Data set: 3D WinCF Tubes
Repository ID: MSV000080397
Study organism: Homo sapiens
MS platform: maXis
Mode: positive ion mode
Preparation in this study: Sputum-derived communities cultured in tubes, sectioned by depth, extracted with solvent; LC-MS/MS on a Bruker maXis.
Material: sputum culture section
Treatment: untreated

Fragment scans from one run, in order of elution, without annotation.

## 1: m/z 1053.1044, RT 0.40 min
strong (>30%): 922.0073
medium (5-30%): 112.8928 130.0863 132.1012 134.0748 136.0560 136.0863 156.0566 165.0070 457.1029 505.1996 551.8005 923.0095 924.0176
weak (<5%): 190.0094

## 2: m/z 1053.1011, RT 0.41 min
strong (>30%): 922.0085
medium (5-30%): 127.0494 129.0762 130.0867 132.0990 136.0609 137.0459 176.0035 190.0066 282.0535 522.3660 682.4219 851.8398 923.0048 970.7441 1008.6705

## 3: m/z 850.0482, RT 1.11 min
strong (>30%): 808.0007 808.9933
medium (5-30%): 112.8942 151.0784 159.0334 221.1001 277.1709 281.0564 388.7703 402.9485 404.9021 418.9253 422.9670 424.8459 448.8198 465.0253 501.0179 509.9159 543.9936 574.6901 580.7610 606.6407 701.2027 702.7142 705.5151 716.8967 725.0149 736.8596

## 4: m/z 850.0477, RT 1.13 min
strong (>30%): 807.9989 808.9980
medium (5-30%): 112.9005 192.0034 291.0469 291.0606 303.1872 412.9293 414.7935 424.0509 456.8058 472.5657 511.8838 579.9150 594.9853 601.9392 618.1113 620.9562 647.1179 654.9185 659.9592 661.9421 697.8062 711.1546 766.9352 809.9982 810.0904 811.0072

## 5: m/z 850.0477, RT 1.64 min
strong (>30%): 807.9995
medium (5-30%): 112.8984 114.8948 125.0343 243.0799 249.0638 278.1248 470.8519 502.1710 518.9918 527.7824 549.8697 607.8011 611.9345 667.9293 672.2980 683.8826 706.7300 755.4567 801.9808 807.5868 807.6822 808.1137 809.0071 809.1234 809.1630 812.5886 850.0485

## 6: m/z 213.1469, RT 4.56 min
strong (>30%): 159.0675
medium (5-30%): 97.0616 115.0525 120.0446 126.1258 130.0629 138.9727 144.0401 152.0476 156.0544 156.0792 158.0574 160.0730 168.0728 171.0573 172.0764 173.0807 177.0549 179.0560 184.0734 185.0682 185.0898 197.0721 200.0577
weak (<5%): 160.1309

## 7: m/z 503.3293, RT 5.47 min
strong (>30%): 244.1698 260.1642
medium (5-30%): 119.0851 132.9876 145.0628 158.0571 159.0673 172.0726 176.0589 182.1455 200.1306 244.2123 245.1664 245.2136 255.0249 261.1705 262.1628 263.1196 283.1363 337.1905 340.0324 345.1986 348.9612 354.8604 379.2151 391.1685 396.7950 412.1660

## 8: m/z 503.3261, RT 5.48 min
strong (>30%): 244.1681 260.1631
medium (5-30%): 94.0593 130.0493 172.0883 184.0743 186.9116 199.0607 227.1711 244.2000 245.1752 246.1703 255.7589 261.1671 261.2143 262.1696 266.0654 270.1274 301.2072 318.9985 323.9919 335.2552 342.1917 344.2650 348.9948 403.1959 464.0228 489.3138

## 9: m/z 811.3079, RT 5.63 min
strong (>30%): 425.1347 426.1385
medium (5-30%): 98.9843 131.0691 138.0438 172.0648 184.0715 189.0974 229.0383 276.2944 290.2040 391.8608 396.1696 410.2353 411.2061 424.8699 425.1977 426.0959 427.1353 430.9474 442.8888 448.2470 534.1122 624.1948 637.2595 665.1371 725.5284 749.8937

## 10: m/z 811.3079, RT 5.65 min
strong (>30%): 425.1354 426.1432
medium (5-30%): 215.9634 404.2222 409.1649 424.2555 427.1402 520.3010 680.3673
weak (<5%): 184.0732 185.0734 231.0463 297.1978 425.8620 430.8896 464.9865 518.7560 621.0947 627.2529 691.1478 711.0112 720.8135 793.1553

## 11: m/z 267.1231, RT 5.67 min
strong (>30%): 159.0677
medium (5-30%): 84.0786 115.9561 118.0396 120.0415 128.0485 130.0612 132.0404 133.0244 146.1014 158.0639 160.0754 168.0778 172.0740 182.0275 183.0642 183.1961 184.0766 185.0816 186.1161 187.1072 196.2074 196.2297 198.0858 219.0858 236.1077 237.1382

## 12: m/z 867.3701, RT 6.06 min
strong (>30%): 453.1694
medium (5-30%): 162.0558 179.0202 181.1436 225.9921 226.0877 233.1693 247.1287 261.1853 334.8804 407.9356 414.4333 439.0610 439.2026 453.3582 454.1748 455.1690 456.1666 492.1319 492.2157 544.0953 589.5428 598.0098 652.2300 657.5103 660.0869 669.1400 764.2291

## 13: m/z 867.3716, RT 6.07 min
strong (>30%): 453.1682 454.1702
medium (5-30%): 437.1913 454.2786 455.1677
weak (<5%): 162.0466 175.1501 211.0027 216.0861 409.1730 438.2241 447.7211 455.1241 536.0388 555.0368 565.4963 671.2260 695.1986

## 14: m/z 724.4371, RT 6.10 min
strong (>30%): 437.1933 438.1961
medium (5-30%): 121.0980 129.9382 172.1665 190.0171 210.7776 243.1077 265.2459 281.2030 284.1541 312.9948 314.3256 368.0229 412.0612 423.0854 431.8228 437.0884 439.2032 503.1959 529.1485 543.4789 580.5374 659.1373
weak (<5%): 313.1672 342.1879 542.5107 571.8675

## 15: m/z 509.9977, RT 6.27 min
strong (>30%): 184.0721
medium (5-30%): 123.1232 134.0167 134.9988 172.0308 186.0726 203.1083 220.9344 237.0217 280.2835 280.8829 286.9082 287.1473 289.0266 295.0392 300.9655 318.2140 325.2021 337.3242 339.2742 357.2458 377.1815 380.8580 384.0103 388.1470 405.0977 461.2773 464.1508

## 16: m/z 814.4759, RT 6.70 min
strong (>30%): 184.0717
medium (5-30%): 45.0422 83.0645 113.0527 117.0483 117.1042 136.0913 140.0410 147.0641 153.1284 155.0774 163.0570 171.1384 185.0746 189.1496 227.1770 240.0891 293.1261 321.2997 331.2671 341.2712 353.0319 358.1485 437.2220 449.1904 546.2909 599.1042 769.0286

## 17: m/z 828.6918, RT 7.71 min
strong (>30%): 184.0722
medium (5-30%): 86.0938 135.0058 161.0326 161.9724 171.1066 173.1356 252.2581 264.2684 283.0160 339.2884 378.1902 384.3951 388.0925 395.3512 566.5228 567.4214 630.6116 648.6225 650.6472 672.4783 687.6096 688.8820 689.6406 725.5662 770.5950 810.7222 811.7944

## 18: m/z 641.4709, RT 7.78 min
strong (>30%): 343.2213
medium (5-30%): 321.2363 344.2250 345.2372 346.2430
weak (<5%): 264.2669

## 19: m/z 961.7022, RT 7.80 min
strong (>30%): 343.2218 663.4552 664.4562 665.4607
medium (5-30%): 149.0572 186.0754 217.1218 344.2221 359.1879 367.2218 368.3242 384.2486 390.3866 577.5764 657.4354 658.4463 659.4356 660.5914 664.5630 665.5832 667.4102 667.4863 835.6582 905.1336 958.5758
weak (<5%): 361.2090 367.1767 668.5610

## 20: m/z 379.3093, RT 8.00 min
strong (>30%): 182.0833 379.3119
medium (5-30%): 57.0757 97.0989 98.9843 127.0293 141.0094 153.9753 173.0754 176.0590 183.0858 184.0715 195.0927 196.0978 218.0513 219.2035 220.1109 236.1687 238.0911 240.0551 249.1891 264.2817 308.3000 323.1729 336.2130 338.1622 357.8399 361.4174

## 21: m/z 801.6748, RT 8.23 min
strong (>30%): 184.0725
medium (5-30%): 86.0929 104.1040 126.0520 161.0804 162.0482 175.0975 185.0795 204.0869 240.2430 249.0981 252.2674 307.2886 386.1094 397.1197 595.0043 604.0085 618.4223 632.5811 659.5874 660.6086 661.6129 662.6128 684.4747 685.0834 785.5153 798.6342 801.6650

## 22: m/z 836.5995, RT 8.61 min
strong (>30%): 184.0739
medium (5-30%): 141.1346 146.9801 159.1061 172.9996 185.0790 221.1326 223.1503 283.0205 288.1422 355.0704 363.2944 368.3434 373.2007 386.3167 438.0246 552.5204 575.4955 577.5123 578.5240 597.4920 639.4998 653.5458 778.6077 780.5557 800.4841 832.5748 836.6076

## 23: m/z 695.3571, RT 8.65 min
strong (>30%): 581.2459 637.3077 659.2863
medium (5-30%): 81.0692 126.0566 138.0556 184.0697 186.0782 188.9336 206.1140 253.2694 289.1824 309.2817 334.1642 337.0177 389.2133 393.0872 469.1194 491.1844 502.3358 521.4037 525.1838 562.5162 582.2456 582.4694 583.2243 639.3108 692.3119

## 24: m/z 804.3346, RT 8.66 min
strong (>30%): 168.0369 184.0722 659.2858
medium (5-30%): 86.0956 101.0659 146.9822 151.0111 166.0918 167.0456 171.0624 185.0734 219.2448 264.2657 372.2105 660.2932 661.2891 661.6258 747.4975
weak (<5%): 109.0018 124.0865 128.1365 152.0206 165.1050 270.0392 339.2907 639.2183 802.5593 802.6082

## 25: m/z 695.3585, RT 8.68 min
strong (>30%): 581.2405 659.2831
medium (5-30%): 104.1122 159.1187 184.0723 185.0775 191.1340 229.1107 270.1927 282.2727 325.2722 343.3068 349.2400 390.7915 393.0964 394.0915 407.3538 522.5256 525.1865 552.4985 582.2435 602.4028 608.7032 629.2911 637.3055 637.4334 638.3074 639.2938

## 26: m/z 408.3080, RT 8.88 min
strong (>30%): 184.0704 264.2664
medium (5-30%): 86.0937 94.0284 109.1015 122.0932 124.9986 125.9985 134.0306 149.1252 161.0653 182.0825 183.0938 184.9870 192.1384 195.0857 206.1491 241.1127 252.2486 255.2663 262.2562 265.2789 266.1691 281.2530 293.2087 306.3103 360.3638 371.2523

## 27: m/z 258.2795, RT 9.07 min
strong (>30%): 147.0683 175.0623 188.0691
medium (5-30%): 112.9407 117.0536 118.0678 128.0464 130.0630 132.0999 136.0890 144.0520 146.0593 148.0712 150.0906 155.0701 174.0534 175.0267 176.0723 176.0980 184.0879 184.9871 185.1017 186.0486 187.9638 189.0812 196.0461 212.8289 215.0823

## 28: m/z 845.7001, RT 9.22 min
strong (>30%): 184.0728
medium (5-30%): 124.9965 141.1630 142.1519 185.0712 185.0952 226.0340 248.3083 300.2902 304.1919 305.9800 306.2861 339.2929 340.2859 370.2955 375.2542 408.3373 428.9403 480.5504 529.1259 577.5051 661.6108 662.6182 710.3439 782.5808 807.9987 822.6995 845.6989

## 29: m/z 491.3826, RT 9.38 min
strong (>30%): 87.9724 109.0974 165.0941 166.0584 184.0798 195.0065 211.0867 212.0929 251.0568 282.0038 290.1705 303.2151 315.2781 336.2524 357.2426 361.2666 365.1725 369.3438 397.2905 419.2388 449.3380 450.3585 451.3883 473.7335 488.4525 489.3361 489.4064 491.3776

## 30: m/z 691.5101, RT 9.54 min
strong (>30%): 184.0737 551.5082 691.5128
medium (5-30%): 82.9613 121.1133 130.0607 166.0865 177.1263 185.0721 185.8342 199.1280 229.1468 239.2398 245.1297 247.2319 341.2950 353.2307 370.3337 415.2148 429.0021 448.3904 454.2857 465.3898 592.5684 626.3425 660.5570 689.4988 689.6360
